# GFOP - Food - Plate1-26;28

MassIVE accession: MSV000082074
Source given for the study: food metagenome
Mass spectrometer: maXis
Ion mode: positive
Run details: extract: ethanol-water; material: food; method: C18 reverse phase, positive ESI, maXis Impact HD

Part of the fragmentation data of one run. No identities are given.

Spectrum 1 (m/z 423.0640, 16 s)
Peak | Mass | rel. int.
1 | 366.1097 | 128
2 | 365.1051 | 1000
3 | 203.0523 | 597
4 | 185.0420 | 216

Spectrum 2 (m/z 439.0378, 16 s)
Peak | Mass | rel. int.
1 | 381.0796 | 117
2 | 366.1057 | 111
3 | 365.1051 | 1000
4 | 203.0524 | 425
5 | 185.0415 | 182
6 | 98.9193 | 90
7 | 96.9227 | 237

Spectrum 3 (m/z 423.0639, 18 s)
Peak | Mass | rel. int.
1 | 366.1118 | 120
2 | 365.1051 | 1000
3 | 203.0531 | 544
4 | 185.0415 | 226

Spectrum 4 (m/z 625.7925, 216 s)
Peak | Mass | rel. int.
1 | 624.0329 | 186
2 | 623.0323 | 1000
3 | 622.0294 | 622
4 | 617.2863 | 49
5 | 616.7888 | 84
6 | 558.0154 | 46
7 | 541.0117 | 90
8 | 540.0065 | 92
9 | 477.9898 | 55

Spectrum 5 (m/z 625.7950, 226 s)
Peak | Mass | rel. int.
1 | 624.0328 | 200
2 | 623.0319 | 1000
3 | 622.0309 | 538
4 | 617.7881 | 46
5 | 617.2891 | 132
6 | 616.7879 | 174
7 | 592.3876 | 47
8 | 558.0153 | 49
9 | 541.0107 | 97
10 | 540.0027 | 92
11 | 536.2628 | 41
12 | 535.7616 | 101
13 | 477.9898 | 62
14 | 455.9884 | 43

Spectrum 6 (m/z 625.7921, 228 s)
Peak | Mass | rel. int.
1 | 624.0334 | 165
2 | 623.0317 | 1000
3 | 622.0275 | 574
4 | 558.0152 | 51
5 | 541.0092 | 72
6 | 540.0059 | 114
7 | 477.9893 | 46

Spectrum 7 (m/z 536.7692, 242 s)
Peak | Mass | rel. int.
1 | 528.7664 | 217
2 | 528.2649 | 560
3 | 527.7635 | 1000
4 | 415.3456 | 87
5 | 414.3351 | 250
6 | 145.0465 | 40
7 | 129.1046 | 41
8 | 112.0773 | 171
9 | 91.0414 | 70

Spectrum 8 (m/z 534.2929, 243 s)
Peak | Mass | rel. int.
1 | 528.7703 | 151
2 | 528.2658 | 454
3 | 527.7631 | 1000
4 | 415.3409 | 52
5 | 414.3341 | 254
6 | 112.0767 | 76

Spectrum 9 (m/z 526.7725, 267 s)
Peak | Mass | rel. int.
1 | 526.7751 | 1000
2 | 453.7416 | 38
3 | 399.3463 | 114
4 | 398.3417 | 329
5 | 85.0292 | 40

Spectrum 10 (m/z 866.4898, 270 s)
Peak | Mass | rel. int.
1 | 866.4889 | 1000
2 | 866.2966 | 12

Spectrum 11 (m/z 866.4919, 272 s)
Peak | Mass | rel. int.
1 | 866.4901 | 1000
2 | 866.2882 | 8

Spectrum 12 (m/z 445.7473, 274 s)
Peak | Mass | rel. int.
1 | 445.7478 | 820
2 | 400.3488 | 58
3 | 399.3452 | 313
4 | 398.3419 | 1000
5 | 85.0297 | 41

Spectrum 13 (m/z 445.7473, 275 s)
Peak | Mass | rel. int.
1 | 445.7464 | 573
2 | 400.3467 | 51
3 | 399.3449 | 343
4 | 398.3416 | 1000
5 | 129.0550 | 57
6 | 85.0289 | 77

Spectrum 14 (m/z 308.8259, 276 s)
Peak | Mass | rel. int.
1 | 281.0919 | 107
2 | 264.0837 | 207
3 | 263.0812 | 1000
4 | 235.0879 | 83
5 | 207.0887 | 111
6 | 206.0832 | 141
7 | 205.0744 | 51
8 | 161.0094 | 41
9 | 85.0290 | 91

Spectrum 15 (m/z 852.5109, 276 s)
Peak | Mass | rel. int.
1 | 852.5110 | 1000
2 | 850.4952 | 15

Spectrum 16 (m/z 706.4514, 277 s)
Peak | Mass | rel. int.
1 | 706.4528 | 1000
2 | 704.4367 | 6

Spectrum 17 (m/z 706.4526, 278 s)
Peak | Mass | rel. int.
1 | 706.4528 | 1000

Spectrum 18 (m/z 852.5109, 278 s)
Peak | Mass | rel. int.
1 | 852.5101 | 1000
2 | 850.4919 | 8

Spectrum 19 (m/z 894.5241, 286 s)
Peak | Mass | rel. int.
1 | 894.5209 | 1000
2 | 892.5037 | 42
3 | 892.4296 | 21

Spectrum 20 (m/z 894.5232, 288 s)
Peak | Mass | rel. int.
1 | 894.5214 | 1000
2 | 892.5039 | 18

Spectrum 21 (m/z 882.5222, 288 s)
Peak | Mass | rel. int.
1 | 882.5240 | 1000
2 | 880.4983 | 40

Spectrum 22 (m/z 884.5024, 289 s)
Peak | Mass | rel. int.
1 | 884.5009 | 1000
2 | 882.5245 | 144

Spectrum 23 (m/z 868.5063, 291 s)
Peak | Mass | rel. int.
1 | 868.5054 | 1000
2 | 866.5228 | 52
3 | 116.0714 | 6

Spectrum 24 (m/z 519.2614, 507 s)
Peak | Mass | rel. int.
1 | 519.2584 | 1000
2 | 251.0457 | 190

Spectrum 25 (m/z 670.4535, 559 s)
Peak | Mass | rel. int.
1 | 670.4567 | 1000
2 | 668.4044 | 46
3 | 667.4022 | 42
4 | 622.0264 | 56
5 | 575.5040 | 78

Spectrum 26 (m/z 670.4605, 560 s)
Peak | Mass | rel. int.
1 | 670.4554 | 1000
2 | 668.4081 | 85
3 | 667.4060 | 47

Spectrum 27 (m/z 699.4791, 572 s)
Peak | Mass | rel. int.
1 | 699.4783 | 1000
2 | 175.1317 | 38

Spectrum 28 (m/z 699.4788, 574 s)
Peak | Mass | rel. int.
1 | 699.4745 | 1000
2 | 447.3001 | 36

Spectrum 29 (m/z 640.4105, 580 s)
Peak | Mass | rel. int.
1 | 640.4077 | 1000
2 | 617.9093 | 80
3 | 617.4096 | 68
4 | 171.0151 | 49
5 | 87.0482 | 65

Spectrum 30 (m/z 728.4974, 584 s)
Peak | Mass | rel. int.
1 | 728.4980 | 1000
2 | 563.3803 | 27
3 | 389.2485 | 27
4 | 184.0730 | 120

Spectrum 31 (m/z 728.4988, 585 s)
Peak | Mass | rel. int.
1 | 728.4952 | 1000
2 | 447.2806 | 25
3 | 184.0725 | 76
4 | 175.1309 | 36

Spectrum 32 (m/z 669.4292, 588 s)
Peak | Mass | rel. int.
1 | 669.4299 | 1000
2 | 667.4010 | 131
3 | 646.4247 | 78
4 | 87.0457 | 64

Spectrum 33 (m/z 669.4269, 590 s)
Peak | Mass | rel. int.
1 | 669.4294 | 1000
2 | 667.4026 | 171
3 | 647.9191 | 31
4 | 646.9395 | 54
5 | 646.4264 | 70
6 | 575.4877 | 27
7 | 533.3311 | 29

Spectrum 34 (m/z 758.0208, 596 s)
Peak | Mass | rel. int.
1 | 758.0215 | 827
2 | 756.4839 | 51
3 | 755.4482 | 78
4 | 577.5161 | 80
5 | 575.5035 | 168
6 | 184.0735 | 1000

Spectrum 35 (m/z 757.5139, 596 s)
Peak | Mass | rel. int.
1 | 757.5188 | 1000
2 | 755.4564 | 68
3 | 577.5172 | 41
4 | 576.5101 | 35
5 | 575.4933 | 94
6 | 185.0752 | 38
7 | 184.0735 | 766

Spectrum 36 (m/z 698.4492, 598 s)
Peak | Mass | rel. int.
1 | 698.4505 | 1000
2 | 676.4380 | 29
3 | 675.9512 | 36
4 | 675.4478 | 99
5 | 599.4988 | 36

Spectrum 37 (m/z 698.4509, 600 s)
Peak | Mass | rel. int.
1 | 698.4506 | 1000
2 | 675.9479 | 57
3 | 675.4515 | 77
4 | 649.4293 | 25
5 | 600.5146 | 19
6 | 575.5018 | 35
7 | 365.1068 | 30

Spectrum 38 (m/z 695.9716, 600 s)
Peak | Mass | rel. int.
1 | 676.4470 | 415
2 | 675.9403 | 1000
3 | 675.4495 | 395
4 | 598.4834 | 415
5 | 597.4915 | 420
6 | 577.5322 | 467

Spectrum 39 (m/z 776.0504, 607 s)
Peak | Mass | rel. int.
1 | 737.4974 | 131
2 | 679.4576 | 161
3 | 633.5810 | 96
4 | 621.4069 | 101
5 | 563.3758 | 73
6 | 505.3325 | 208
7 | 447.2944 | 257
8 | 389.2556 | 153
9 | 233.1765 | 113
10 | 185.0758 | 69
11 | 184.0735 | 1000
12 | 175.1354 | 155
13 | 117.0912 | 125
14 | 115.0765 | 97

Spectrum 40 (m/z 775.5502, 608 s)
Peak | Mass | rel. int.
1 | 737.4996 | 100
2 | 679.4557 | 126
3 | 621.4133 | 135
4 | 563.3770 | 164
5 | 505.3374 | 185
6 | 447.2949 | 229
7 | 389.2520 | 107
8 | 313.1986 | 73
9 | 233.1754 | 77
10 | 186.1311 | 66
11 | 184.0737 | 1000
12 | 175.1326 | 144
13 | 157.1042 | 81
14 | 117.0917 | 165

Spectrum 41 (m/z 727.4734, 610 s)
Peak | Mass | rel. int.
1 | 727.4717 | 1000
2 | 707.4589 | 16
3 | 705.4804 | 24
4 | 704.9692 | 58
5 | 704.4715 | 48
6 | 533.3200 | 17
7 | 184.0734 | 44
8 | 87.0445 | 17

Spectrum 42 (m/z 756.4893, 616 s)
Peak | Mass | rel. int.
1 | 756.4901 | 1000
2 | 733.9828 | 42
3 | 575.5092 | 106
4 | 533.3383 | 30
5 | 185.0757 | 56
6 | 184.0732 | 735

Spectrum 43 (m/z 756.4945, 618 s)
Peak | Mass | rel. int.
1 | 756.4937 | 1000
2 | 734.4921 | 31
3 | 733.9830 | 21
4 | 733.4905 | 25
5 | 707.4618 | 17
6 | 649.4115 | 19
7 | 591.3772 | 24
8 | 576.5107 | 20
9 | 575.5060 | 51
10 | 533.3342 | 18
11 | 203.1237 | 22
12 | 185.0762 | 18
13 | 184.0748 | 416
14 | 87.0444 | 18

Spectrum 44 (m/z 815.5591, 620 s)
Peak | Mass | rel. int.
1 | 815.5604 | 1000
2 | 812.6075 | 48
3 | 811.6087 | 19
4 | 628.5353 | 22
5 | 563.3804 | 19
6 | 505.3359 | 18
7 | 337.1068 | 22
8 | 185.0742 | 26
9 | 184.0732 | 417
10 | 146.9812 | 29

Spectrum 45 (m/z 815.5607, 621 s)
Peak | Mass | rel. int.
1 | 815.5608 | 1000
2 | 812.5980 | 21
3 | 629.5416 | 17
4 | 621.4246 | 17
5 | 606.5657 | 18
6 | 563.3749 | 21
7 | 505.3434 | 21
8 | 447.2887 | 18
9 | 186.1252 | 16
10 | 185.0743 | 19
11 | 184.0742 | 381
12 | 146.9809 | 30

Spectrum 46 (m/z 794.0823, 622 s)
Peak | Mass | rel. int.
1 | 791.6282 | 61
2 | 790.6195 | 134
3 | 186.0775 | 100
4 | 185.0773 | 232
5 | 184.0734 | 1000

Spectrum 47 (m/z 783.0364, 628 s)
Peak | Mass | rel. int.
1 | 184.0735 | 1000

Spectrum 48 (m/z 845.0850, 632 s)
Peak | Mass | rel. int.
1 | 845.0823 | 1000
2 | 843.5668 | 109
3 | 679.4451 | 15
4 | 622.4083 | 10
5 | 621.4221 | 19
6 | 563.3784 | 12
7 | 505.3388 | 28
8 | 389.2516 | 11
9 | 184.0779 | 17
10 | 175.1307 | 14
11 | 117.0925 | 19

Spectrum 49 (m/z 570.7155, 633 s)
Peak | Mass | rel. int.
1 | 571.0545 | 654
2 | 570.7191 | 1000
3 | 570.3806 | 101
4 | 570.0403 | 57

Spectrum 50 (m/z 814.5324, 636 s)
Peak | Mass | rel. int.
1 | 814.5342 | 1000
2 | 812.5880 | 48
3 | 811.6012 | 90
4 | 810.5939 | 44
5 | 765.5127 | 26
6 | 752.5307 | 62
7 | 751.5309 | 36
8 | 628.5364 | 52
9 | 627.5355 | 35
10 | 606.5541 | 54
11 | 417.2453 | 28
12 | 185.0752 | 38
13 | 184.0736 | 272
14 | 146.9816 | 107

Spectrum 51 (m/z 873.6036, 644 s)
Peak | Mass | rel. int.
1 | 873.6010 | 1000
2 | 871.6058 | 18
3 | 870.7155 | 21
4 | 869.7158 | 22
5 | 853.5937 | 18
6 | 810.5984 | 22
7 | 737.5166 | 23
8 | 621.4234 | 19
9 | 447.2939 | 32
10 | 365.1006 | 18

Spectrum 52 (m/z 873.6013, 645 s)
Peak | Mass | rel. int.
1 | 873.6007 | 1000
2 | 843.5494 | 13
3 | 795.5404 | 22
4 | 737.4850 | 18
5 | 679.4606 | 21
6 | 505.3381 | 29
7 | 448.3019 | 18
8 | 447.2946 | 20
9 | 389.2527 | 18
10 | 175.1338 | 15
11 | 157.1259 | 13
12 | 157.1065 | 19
13 | 117.0927 | 15
14 | 99.0807 | 14

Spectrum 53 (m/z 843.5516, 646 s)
Peak | Mass | rel. int.
1 | 843.5553 | 1000
2 | 841.0854 | 21
3 | 821.0562 | 26
4 | 708.4674 | 28
5 | 707.4569 | 22
6 | 650.4175 | 22
7 | 649.4146 | 19
8 | 591.3709 | 35
9 | 533.3247 | 27
10 | 475.2857 | 42
11 | 417.2477 | 23
12 | 229.1408 | 22
13 | 200.1214 | 18
14 | 87.0455 | 17

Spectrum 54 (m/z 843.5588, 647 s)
Peak | Mass | rel. int.
1 | 843.5563 | 1000
2 | 823.5337 | 14
3 | 821.0461 | 13
4 | 820.5449 | 19
5 | 765.4924 | 19
6 | 707.4636 | 21
7 | 649.4057 | 19
8 | 591.3651 | 18
9 | 534.3406 | 13
10 | 533.3262 | 47
11 | 475.2870 | 25
12 | 203.1285 | 14
13 | 184.0731 | 21
14 | 87.0447 | 14

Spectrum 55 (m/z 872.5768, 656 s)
Peak | Mass | rel. int.
1 | 872.5750 | 1000
2 | 870.5963 | 24
3 | 870.0971 | 16
4 | 869.7250 | 46
5 | 766.4977 | 17
6 | 765.5047 | 17
7 | 707.4478 | 19
8 | 649.4145 | 18
9 | 591.3757 | 34
10 | 533.3266 | 30
11 | 475.2776 | 24
12 | 417.2469 | 20
13 | 258.1656 | 22
14 | 157.1203 | 19

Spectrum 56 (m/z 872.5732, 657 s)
Peak | Mass | rel. int.
1 | 872.5766 | 1000
2 | 870.6193 | 20
3 | 870.0920 | 18
4 | 869.7329 | 23
5 | 765.4984 | 16
6 | 707.4597 | 27
7 | 591.3781 | 39
8 | 533.3279 | 39
9 | 475.2927 | 44
10 | 417.2524 | 27
11 | 365.1072 | 15
12 | 200.1216 | 21
13 | 117.0937 | 21
14 | 87.0455 | 19

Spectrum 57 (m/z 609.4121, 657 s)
Peak | Mass | rel. int.
1 | 609.4134 | 1000
2 | 607.5277 | 83
3 | 310.3070 | 43
4 | 308.2941 | 44
5 | 282.2753 | 62

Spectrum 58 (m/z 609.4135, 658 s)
Peak | Mass | rel. int.
1 | 609.4117 | 1000
2 | 607.5168 | 42
3 | 380.2437 | 28
4 | 310.3108 | 28
5 | 99.0825 | 28

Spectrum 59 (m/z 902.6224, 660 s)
Peak | Mass | rel. int.
1 | 902.6253 | 1000
2 | 853.5593 | 15
3 | 795.5423 | 18
4 | 737.5075 | 18
5 | 679.4554 | 21
6 | 621.4196 | 20
7 | 505.3383 | 25
8 | 447.2899 | 20
9 | 389.2436 | 16
10 | 186.1233 | 19
11 | 175.1325 | 16
12 | 157.1224 | 24
13 | 117.0915 | 18
14 | 99.0809 | 23

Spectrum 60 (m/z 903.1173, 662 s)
Peak | Mass | rel. int.
1 | 903.1241 | 1000
2 | 901.5981 | 97
3 | 793.5274 | 22
4 | 737.5033 | 33
5 | 563.3813 | 25

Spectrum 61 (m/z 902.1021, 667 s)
Peak | Mass | rel. int.
1 | 902.0998 | 1000
2 | 899.1288 | 21
3 | 879.0981 | 14
4 | 823.5390 | 16
5 | 765.4876 | 28
6 | 708.4517 | 13
7 | 707.4544 | 33
8 | 649.4265 | 16
9 | 591.3709 | 33
10 | 534.3378 | 14
11 | 533.3309 | 19
12 | 475.2876 | 20
13 | 417.2504 | 19
14 | 200.1210 | 27

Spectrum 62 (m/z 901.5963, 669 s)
Peak | Mass | rel. int.
1 | 901.5983 | 1000
2 | 899.6251 | 26
3 | 899.1205 | 23
4 | 897.7567 | 15
5 | 881.5827 | 16
6 | 823.5414 | 33
7 | 766.5069 | 16
8 | 707.4489 | 22
9 | 649.4131 | 38
10 | 591.3752 | 31
11 | 533.3354 | 20
12 | 475.2881 | 41
13 | 417.2457 | 16
14 | 200.1151 | 17

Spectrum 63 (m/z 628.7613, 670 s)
Peak | Mass | rel. int.
1 | 628.7577 | 1000
2 | 625.3928 | 55
3 | 625.3086 | 37
4 | 513.2548 | 41
5 | 438.2894 | 32
6 | 409.2744 | 36
7 | 389.2499 | 32

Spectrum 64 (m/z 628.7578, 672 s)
Peak | Mass | rel. int.
1 | 628.7592 | 1000
2 | 625.3146 | 22
3 | 585.5395 | 25
4 | 563.3859 | 27
5 | 467.3050 | 22
6 | 409.2755 | 21
7 | 389.2510 | 28

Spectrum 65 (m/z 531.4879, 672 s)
Peak | Mass | rel. int.
1 | 531.4852 | 1000
2 | 426.7987 | 145
3 | 424.8043 | 57
4 | 381.8024 | 139
5 | 379.8046 | 50
6 | 365.1075 | 201
7 | 363.1711 | 53
8 | 318.7893 | 62
9 | 203.0523 | 74
10 | 185.0418 | 64

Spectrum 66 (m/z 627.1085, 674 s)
Peak | Mass | rel. int.
1 | 625.3615 | 86
2 | 625.0350 | 197
3 | 624.3792 | 178
4 | 624.0334 | 1000
5 | 623.3777 | 150
6 | 623.0327 | 127
7 | 621.4120 | 109
8 | 542.0031 | 102
9 | 467.3130 | 108
10 | 447.2922 | 128
11 | 438.2876 | 80
12 | 409.2686 | 101
13 | 389.2513 | 148
14 | 380.2484 | 136

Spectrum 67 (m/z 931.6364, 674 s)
Peak | Mass | rel. int.
1 | 931.6425 | 1000
2 | 928.6335 | 19
3 | 901.6059 | 18
4 | 853.6076 | 17
5 | 679.4608 | 24
6 | 186.1225 | 24

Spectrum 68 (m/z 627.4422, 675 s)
Peak | Mass | rel. int.
1 | 625.3849 | 297
2 | 625.3077 | 164
3 | 625.0362 | 178
4 | 624.3751 | 284
5 | 624.0351 | 1000
6 | 621.4193 | 155
7 | 563.3743 | 143
8 | 496.3366 | 171
9 | 467.3034 | 130
10 | 447.2856 | 266
11 | 389.2473 | 136
12 | 380.2420 | 188
13 | 351.2230 | 169
14 | 157.1034 | 150

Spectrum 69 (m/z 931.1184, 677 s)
Peak | Mass | rel. int.
1 | 931.1183 | 1000
2 | 929.1425 | 39
3 | 928.6437 | 31
4 | 928.1279 | 35
5 | 911.6368 | 27
6 | 881.5914 | 20
7 | 765.4961 | 30
8 | 707.4500 | 21
9 | 621.4201 | 24
10 | 533.3325 | 28
11 | 505.3365 | 20
12 | 200.1205 | 34
13 | 175.1346 | 30
14 | 157.1246 | 21

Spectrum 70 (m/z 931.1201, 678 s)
Peak | Mass | rel. int.
1 | 931.1202 | 1000
2 | 929.1444 | 21
3 | 928.6497 | 34
4 | 907.6248 | 22
5 | 881.5814 | 17
6 | 823.5294 | 28
7 | 765.4977 | 23
8 | 707.4602 | 21
9 | 649.4144 | 22
10 | 534.3402 | 18
11 | 533.3334 | 40
12 | 475.2900 | 19
13 | 417.2427 | 16
14 | 200.1258 | 22

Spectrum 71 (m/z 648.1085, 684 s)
Peak | Mass | rel. int.
1 | 648.1064 | 1000
2 | 467.3036 | 37
3 | 438.2816 | 31
4 | 380.2415 | 36

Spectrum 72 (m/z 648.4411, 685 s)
Peak | Mass | rel. int.
1 | 648.4409 | 1000
2 | 438.2931 | 23
3 | 389.2462 | 21

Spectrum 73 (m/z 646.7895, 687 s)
Peak | Mass | rel. int.
1 | 563.3770 | 1000
2 | 505.3329 | 701
3 | 447.3029 | 577
4 | 438.2867 | 671
5 | 423.7716 | 599
6 | 389.2432 | 643

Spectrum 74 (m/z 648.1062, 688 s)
Peak | Mass | rel. int.
1 | 648.1074 | 1000
2 | 632.4368 | 13
3 | 632.0791 | 11
4 | 621.4233 | 12
5 | 563.3636 | 11
6 | 554.3647 | 13
7 | 545.3654 | 14
8 | 525.8485 | 11
9 | 496.8356 | 20
10 | 467.3147 | 13
11 | 447.2950 | 17
12 | 438.3036 | 13
13 | 409.2673 | 17
14 | 389.2487 | 14

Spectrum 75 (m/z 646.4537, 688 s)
Peak | Mass | rel. int.
1 | 643.4433 | 606
2 | 632.4205 | 594
3 | 621.4214 | 1000
4 | 505.3407 | 494
5 | 467.8059 | 531
6 | 467.3056 | 744
7 | 438.7913 | 569
8 | 438.2863 | 769
9 | 409.2675 | 519
10 | 351.2238 | 569
11 | 313.1989 | 737

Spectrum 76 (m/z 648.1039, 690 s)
Peak | Mass | rel. int.
1 | 648.1066 | 1000
2 | 632.7582 | 17
3 | 632.4286 | 20
4 | 632.0931 | 21
5 | 621.4233 | 17
6 | 505.3318 | 11
7 | 496.3326 | 10
8 | 467.3156 | 11
9 | 447.2906 | 14
10 | 409.2650 | 10
11 | 389.2607 | 12
12 | 380.2443 | 10
13 | 313.1968 | 11
14 | 117.0930 | 10

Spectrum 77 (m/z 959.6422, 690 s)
Peak | Mass | rel. int.
1 | 959.6384 | 1000
2 | 873.0817 | 22
3 | 823.5465 | 20
4 | 649.4037 | 24
5 | 591.3707 | 35
6 | 475.2867 | 25
7 | 200.1215 | 22
8 | 157.1239 | 18

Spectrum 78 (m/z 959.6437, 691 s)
Peak | Mass | rel. int.
1 | 959.6402 | 1000
2 | 957.6573 | 39
3 | 765.5120 | 21
4 | 708.4554 | 31
5 | 707.4693 | 23
6 | 649.4140 | 29
7 | 621.4186 | 22
8 | 592.3712 | 20
9 | 533.3320 | 19
10 | 475.2874 | 19
11 | 117.0882 | 28
12 | 115.0736 | 27

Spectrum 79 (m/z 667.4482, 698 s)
Peak | Mass | rel. int.
1 | 667.4513 | 1000
2 | 652.1138 | 51
3 | 651.4358 | 39

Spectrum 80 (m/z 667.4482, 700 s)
Peak | Mass | rel. int.
1 | 667.4525 | 1000
2 | 651.7778 | 40
3 | 651.4331 | 49
4 | 389.2533 | 23

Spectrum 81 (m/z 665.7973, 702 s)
Peak | Mass | rel. int.
1 | 652.0958 | 299
2 | 651.7658 | 847
3 | 651.4338 | 1000
4 | 475.3015 | 318
5 | 467.3051 | 425
6 | 331.2175 | 299

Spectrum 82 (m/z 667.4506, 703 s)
Peak | Mass | rel. int.
1 | 667.4509 | 1000
2 | 652.1042 | 12
3 | 651.7645 | 21
4 | 651.4282 | 36
5 | 621.4211 | 15
6 | 591.3699 | 11
7 | 496.8268 | 13
8 | 496.3251 | 11
9 | 481.3045 | 14
10 | 475.2928 | 13
11 | 447.2953 | 14
12 | 409.2760 | 18
13 | 389.2549 | 12
14 | 87.0440 | 12

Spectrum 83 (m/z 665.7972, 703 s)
Peak | Mass | rel. int.
1 | 663.4727 | 625
2 | 652.1101 | 412
3 | 651.7673 | 1000
4 | 651.4297 | 764
5 | 505.3401 | 366
6 | 467.3083 | 468
7 | 452.2919 | 356
8 | 409.7639 | 546
9 | 394.2437 | 509
10 | 136.0640 | 356

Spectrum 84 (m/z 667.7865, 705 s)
Peak | Mass | rel. int.
1 | 667.7864 | 1000
2 | 652.1125 | 23
3 | 651.7765 | 22
4 | 533.3370 | 12
5 | 496.8415 | 9
6 | 496.3349 | 12
7 | 467.3092 | 12
8 | 438.7985 | 11
9 | 371.2407 | 9
10 | 365.1058 | 13

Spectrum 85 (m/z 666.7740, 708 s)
Peak | Mass | rel. int.
1 | 666.7678 | 1000
2 | 652.1048 | 54
3 | 651.7664 | 64
4 | 651.4376 | 138
5 | 583.3975 | 54
6 | 525.3536 | 62
7 | 510.5672 | 54
8 | 505.3336 | 82
9 | 467.2973 | 67
10 | 447.3022 | 66
11 | 438.7936 | 62
12 | 438.2801 | 59
13 | 389.2552 | 62
14 | 186.1253 | 63

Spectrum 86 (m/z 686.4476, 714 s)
Peak | Mass | rel. int.
1 | 686.4478 | 1000
2 | 683.4374 | 30
3 | 671.1204 | 25
4 | 670.7803 | 40
5 | 616.5817 | 23
6 | 591.3708 | 24
7 | 533.3237 | 26
8 | 510.3399 | 28
9 | 423.2712 | 25
10 | 394.2513 | 24

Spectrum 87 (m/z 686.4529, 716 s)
Peak | Mass | rel. int.
1 | 686.4538 | 1000
2 | 684.4645 | 21
3 | 683.4396 | 27
4 | 671.4615 | 41
5 | 671.1168 | 52
6 | 670.7770 | 59
7 | 651.7719 | 19
8 | 591.3741 | 22

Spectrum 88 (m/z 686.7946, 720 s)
Peak | Mass | rel. int.
1 | 686.7980 | 1000
2 | 671.4511 | 16
3 | 671.1096 | 34
4 | 670.7956 | 46
5 | 560.5165 | 14
6 | 559.5151 | 59
7 | 423.2658 | 15

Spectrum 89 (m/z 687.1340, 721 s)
Peak | Mass | rel. int.
1 | 687.1356 | 1000
2 | 685.4359 | 176
3 | 685.3032 | 13
4 | 671.4484 | 44
5 | 671.1191 | 45
6 | 670.7869 | 13
7 | 621.4258 | 18
8 | 559.5176 | 27
9 | 496.3339 | 15
10 | 447.2985 | 19
11 | 438.7926 | 13
12 | 409.2703 | 19

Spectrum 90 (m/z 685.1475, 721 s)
Peak | Mass | rel. int.
1 | 683.4306 | 1000
2 | 671.4531 | 423
3 | 671.1201 | 792
4 | 670.7894 | 514
5 | 559.5153 | 669
6 | 496.8347 | 433
7 | 448.2993 | 407
8 | 447.2915 | 417
9 | 389.2578 | 423

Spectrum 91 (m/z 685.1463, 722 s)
Peak | Mass | rel. int.
1 | 683.4276 | 533
2 | 679.4657 | 688
3 | 671.1222 | 1000
4 | 670.7852 | 864
5 | 496.3199 | 494
6 | 467.3099 | 754
7 | 438.7860 | 637
8 | 380.2385 | 526
